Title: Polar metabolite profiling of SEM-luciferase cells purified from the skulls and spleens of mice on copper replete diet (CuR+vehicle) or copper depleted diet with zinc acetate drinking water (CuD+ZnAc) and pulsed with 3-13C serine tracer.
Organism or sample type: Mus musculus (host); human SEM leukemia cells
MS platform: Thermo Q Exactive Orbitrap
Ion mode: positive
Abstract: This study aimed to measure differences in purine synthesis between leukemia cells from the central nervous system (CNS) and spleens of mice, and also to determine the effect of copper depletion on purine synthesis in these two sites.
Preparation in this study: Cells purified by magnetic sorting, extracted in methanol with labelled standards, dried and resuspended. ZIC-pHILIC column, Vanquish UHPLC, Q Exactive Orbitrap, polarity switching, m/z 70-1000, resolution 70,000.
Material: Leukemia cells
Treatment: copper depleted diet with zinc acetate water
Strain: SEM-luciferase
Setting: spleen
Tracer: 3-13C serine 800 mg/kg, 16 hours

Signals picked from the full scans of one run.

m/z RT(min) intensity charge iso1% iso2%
281.165 16.28 6.9e4 - - -
216.120 16.28 6.2e4 - - -
181.158 16.28 6.2e4 - - -
227.125 16.28 6.1e4 - - -
120.090 16.28 5.6e4 - - -
155.117 16.28 5.6e4 - - -
70.065 16.28 5.3e4 - - -
273.246 16.30 5.4e5 - - -
284.187 16.30 1.2e5 - - -
183.039 16.30 9.8e4 - - -
146.092 16.30 8.8e4 - - -
123.057 16.30 8.8e4 - - -
358.279 16.30 7.1e4 - - -
89.071 16.30 6.9e4 - - -
365.087 16.30 5.7e4 - - -
226.068 16.30 5.5e4 - - -
240.239 16.30 5.4e4 - - -
143.081 16.32 8.0e4 - - -
201.167 16.32 7.4e4 - - -
170.153 16.32 5.8e4 - - -
198.112 16.34 1.3e5 - - -
238.139 16.36 6.8e4 - - -
290.242 16.38 6.7e4 - - -
211.131 16.38 5.3e4 - - -
372.219 16.38 5.2e4 - - -
277.171 16.40 7.7e4 - - -
380.318 16.40 5.3e4 - - -
533.354 16.42 7.3e4 - - -
226.104 16.42 6.5e4 - - -
219.054 16.42 5.3e4 - - -
207.122 16.44 5.3e4 - - -
709.902 16.46 1.0e5 - - -
142.141 16.46 6.3e4 - - -
151.086 16.46 6.0e4 - - -
183.964 16.46 5.9e4 - - -
216.120 16.46 5.8e4 - - -
99.055 16.46 5.1e4 - - -
176.102 16.48 2.6e5 - - -
180.894 16.48 6.3e4 - - -
272.142 16.48 5.3e4 - - -
119.085 16.50 2.0e5 - - -
83.085 16.52 5.3e4 - - -
234.181 16.56 6.0e4 - - -
242.134 16.56 5.9e4 - - -
472.311 16.56 5.7e4 - - -
365.087 16.56 5.3e4 - - -
301.129 16.58 6.8e4 - - -
461.181 16.58 5.7e4 - - -
247.160 16.58 5.5e4 - - -
384.292 16.59 5.8e4 - - -
163.147 16.59 5.3e4 - - -
137.070 16.59 5.1e4 - - -
143.081 16.61 6.1e4 - - -
115.086 16.61 5.7e4 - - -
118.082 16.63 8.0e4 - - -
256.257 16.63 5.2e4 - - -
322.896 16.63 5.1e4 - - -
284.212 16.71 5.5e4 - - -
709.902 16.73 7.8e4 - - -
164.102 16.77 1.4e5 - - -
472.311 16.77 5.5e4 - - -
279.092 16.83 5.4e4 - - -
244.927 16.85 5.3e4 - - -
120.101 16.87 5.2e4 - - -
722.476 16.89 5.7e4 - - -
315.957 16.93 6.9e4 - - -
195.137 16.93 6.0e4 - - -
476.278 16.93 5.9e4 - - -
371.143 16.93 5.9e4 - - -
171.076 16.95 5.2e4 - - -
152.016 16.99 5.3e4 - - -
179.035 17.01 1.6e5 - - -
351.921 17.01 8.1e4 - - -
181.033 17.01 7.1e4 - - -
710.045 17.03 7.3e4 - - -
356.263 17.03 6.4e4 - - -
426.346 17.09 6.6e4 - - -
145.985 17.09 5.2e4 - - -
244.927 17.13 5.6e4 - - -
371.143 17.15 6.2e4 - - -
380.318 17.17 5.3e4 - - -
228.155 17.21 6.3e4 - - -
72.044 17.25 5.8e4 - - -
221.000 17.26 2.0e5 - - -
221.000 17.36 5.3e5 - - -
242.979 17.36 1.6e5 - - -
118.082 17.40 7.0e4 - - -
